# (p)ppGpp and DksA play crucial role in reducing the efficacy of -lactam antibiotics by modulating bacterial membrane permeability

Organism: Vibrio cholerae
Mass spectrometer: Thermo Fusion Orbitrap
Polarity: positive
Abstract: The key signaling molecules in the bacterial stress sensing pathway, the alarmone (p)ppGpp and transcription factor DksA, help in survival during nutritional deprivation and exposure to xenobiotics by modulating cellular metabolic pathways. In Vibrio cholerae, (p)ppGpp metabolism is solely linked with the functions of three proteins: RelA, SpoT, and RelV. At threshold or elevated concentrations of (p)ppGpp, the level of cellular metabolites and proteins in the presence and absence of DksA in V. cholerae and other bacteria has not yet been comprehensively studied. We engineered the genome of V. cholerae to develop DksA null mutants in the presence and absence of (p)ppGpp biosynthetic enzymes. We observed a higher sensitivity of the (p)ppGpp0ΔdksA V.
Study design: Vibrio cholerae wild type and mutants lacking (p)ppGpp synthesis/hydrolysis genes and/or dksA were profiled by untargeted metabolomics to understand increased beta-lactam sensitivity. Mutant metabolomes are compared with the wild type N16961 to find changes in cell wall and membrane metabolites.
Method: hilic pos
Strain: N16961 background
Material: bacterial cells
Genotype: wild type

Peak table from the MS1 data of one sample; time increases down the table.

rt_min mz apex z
5.90 336.8447 1.1e4 -
5.90 415.2189 7.9e3 -
5.90 357.2402 5.9e3 -
5.93 261.1445 5.2e4 -
5.93 275.1602 1.2e4 -
5.93 144.9275 1.1e4 -
5.93 264.2533 8.0e3 -
5.93 211.1918 7.1e3 -
5.93 142.0863 7.0e3 -
5.93 234.8339 6.0e3 -
5.93 136.1050 5.9e3 -
5.93 306.2429 5.8e3 -
5.96 161.0921 7.3e4 -
5.96 318.1660 7.1e4 -
5.96 139.0979 4.2e4 -
5.96 810.1329 3.2e4 -
5.96 430.9234 2.2e4 -
5.96 348.1766 2.1e4 -
5.96 390.9881 1.9e4 -
5.96 96.9279 1.8e4 -
5.96 396.9631 1.7e4 -
5.96 85.0762 1.2e4 -
5.96 191.1036 1.0e4 -
5.96 248.1857 9.3e3 -
5.96 89.0598 9.1e3 -
5.96 252.8055 6.1e3 -
5.99 210.9406 7.3e4 -
5.99 248.8965 6.2e4 -
5.99 322.8291 5.2e4 -
5.99 113.1074 5.1e4 -
5.99 359.0072 3.9e4 -
5.99 392.9674 3.8e4 -
5.99 232.9225 3.7e4 -
5.99 194.9666 3.2e4 -
5.99 394.9645 2.3e4 -
5.99 392.9850 2.1e4 -
5.99 356.1219 1.9e4 -
5.99 334.1609 1.4e4 -
6.02 276.1078 7.8e4 -
6.02 220.0816 6.5e4 -
6.02 193.0819 5.4e4 -
6.02 470.0473 4.3e4 -
6.02 756.0218 3.6e4 -
6.02 657.9730 3.2e4 -
6.02 323.0639 2.1e4 -
6.02 355.0742 1.9e4 -
6.02 574.0581 9.8e3 -
6.02 157.0972 6.7e3 -
6.05 344.2657 7.7e4 -
6.05 757.2655 7.3e4 -
6.05 648.2725 6.6e4 -
6.05 247.1289 6.3e4 -
6.05 615.9727 6.0e4 -
6.05 673.9467 5.8e4 -
6.05 414.9892 5.6e4 -
6.05 300.0480 5.4e4 -
6.05 630.0709 5.3e4 -
6.05 631.9466 4.7e4 -
6.05 258.0375 3.8e4 -
6.05 599.9989 2.3e4 -
6.05 559.0951 2.2e4 -
6.05 101.0598 2.0e4 -
6.05 376.1018 1.9e4 -
6.05 138.0550 1.8e4 -
6.05 530.0685 1.8e4 -
6.05 242.0538 1.7e4 -
6.05 393.0302 1.3e4 -
6.08 148.5406 6.4e4 -
6.08 625.1156 6.3e4 -
6.08 333.0606 5.8e4 -
6.08 377.0335 5.4e4 -
6.08 668.0268 5.2e4 -
6.08 192.0243 4.9e4 -
6.08 313.0910 4.3e4 -
6.08 500.0579 3.7e4 -
6.08 432.9615 3.1e4 -
6.08 227.0339 3.0e4 -
6.08 686.2282 3.0e4 -
6.08 469.2770 2.6e4 -
6.08 308.0912 2.5e4 -
6.08 536.1655 2.4e4 -
6.08 558.0633 2.4e4 -
6.08 556.0247 2.4e4 -
6.08 192.1594 2.2e4 -
6.08 194.1468 2.1e4 -
6.08 371.3157 2.1e4 -
6.08 361.0198 2.1e4 -
6.08 518.0694 2.0e4 -
6.08 194.1022 1.9e4 -
6.08 131.0816 1.8e4 -
6.08 280.0967 1.8e4 -
6.08 315.2531 1.5e4 -
6.08 115.0503 1.3e4 -
6.08 176.0924 1.2e4 -
6.08 108.0809 1.1e4 -
6.08 284.2948 8.3e3 -
6.10 131.0339 7.7e4 -
6.10 343.9217 7.5e4 -
6.10 157.0609 6.6e4 -
6.10 287.0641 5.4e4 -
6.10 457.1120 5.3e4 -
6.10 576.0738 4.5e4 -
6.10 158.9125 3.5e4 -
6.10 85.0285 3.4e4 -
6.10 285.1446 3.3e4 -
6.10 196.8684 3.1e4 -
6.10 157.1223 3.0e4 -
6.10 273.2424 2.9e4 -
6.10 214.8404 2.6e4 -
6.10 203.0811 2.5e4 -
6.10 134.0812 2.4e4 -
6.10 117.0660 2.4e4 -
6.10 187.1078 1.9e4 -
6.10 203.0855 1.9e4 -
6.10 317.0830 1.8e4 -
6.10 146.0812 1.5e4 -
6.10 208.1332 1.0e4 -
6.10 259.2129 8.1e3 -
6.13 174.0873 8.1e4 -
6.13 605.0183 7.0e4 -
6.13 405.0096 7.0e4 -
6.13 148.0390 6.4e4 -
6.13 159.0764 6.3e4 -
6.13 455.2251 5.0e4 -
6.13 213.1234 4.7e4 -
6.13 300.0593 4.2e4 -
6.13 642.9742 3.2e4 -
6.13 422.0362 3.2e4 -
6.13 262.1034 2.8e4 -
6.13 639.0949 2.5e4 -
6.13 370.0313 2.5e4 -
6.13 315.1088 2.4e4 -
6.13 213.0982 1.9e4 -
6.13 345.2690 1.7e4 -
6.13 285.0983 1.6e4 -
6.13 304.1503 1.6e4 -
6.16 689.1216 8.1e4 -
6.16 249.1082 7.7e4 -
6.16 273.0484 7.5e4 -
6.16 144.0656 6.9e4 -
6.16 360.1501 6.2e4 -
6.16 483.9938 5.2e4 -
6.16 472.0964 4.9e4 -
6.16 365.1055 4.1e4 -
6.16 257.1860 4.0e4 -
6.16 276.1191 3.9e4 -
6.16 314.0750 3.1e4 -
6.16 134.0449 2.8e4 -
6.16 658.0559 2.7e4 -
6.16 130.0864 2.7e4 -
6.16 98.0602 1.4e4 -
6.16 110.0714 8.5e3 -
6.16 226.1802 8.0e3 -
6.19 217.0819 8.2e4 -
6.19 277.1030 7.2e4 -
6.19 266.0884 5.8e4 -
6.19 240.1567 5.7e4 -
6.19 362.9991 5.2e4 -
6.19 349.0675 5.0e4 -
6.19 695.1335 5.0e4 -
6.19 621.8418 4.6e4 2
6.19 408.0083 4.6e4 -
6.19 315.0590 3.1e4 -
6.19 342.0698 2.6e4 -
6.19 230.1499 2.5e4 -
6.19 313.1007 2.1e4 -
6.19 210.9769 2.0e4 -
6.19 306.1296 1.9e4 -
6.19 367.0305 1.8e4 -
6.19 433.9419 1.7e4 -
6.19 230.9431 1.6e4 -
6.19 590.0901 1.5e4 -
6.19 593.9805 1.2e4 -
6.22 173.0921 5.7e4 -
6.22 331.0449 5.5e4 -
6.22 129.0659 5.1e4 -
6.22 558.0399 4.9e4 -
6.22 232.9588 4.8e4 -
6.22 400.9550 4.3e4 -
6.22 164.0567 3.7e4 -
6.22 640.0452 3.3e4 -
6.22 336.1401 3.1e4 -
6.22 595.9960 2.9e4 -
6.22 522.0727 2.9e4 -
6.22 137.0588 2.5e4 -
6.22 535.0127 2.3e4 -
6.22 246.1097 2.3e4 -
6.22 377.1303 2.2e4 -
6.22 250.9309 2.2e4 -
6.22 285.1194 2.1e4 -
6.22 347.0251 2.0e4 -
6.22 420.9464 1.9e4 -
6.22 213.0159 1.9e4 -
6.22 97.0285 1.8e4 -
6.22 384.9811 1.6e4 -
6.22 257.0534 1.6e4 -
6.22 246.0973 1.6e4 -
6.22 195.0030 1.4e4 -
6.22 418.9309 1.2e4 -
6.22 458.9035 1.1e4 -
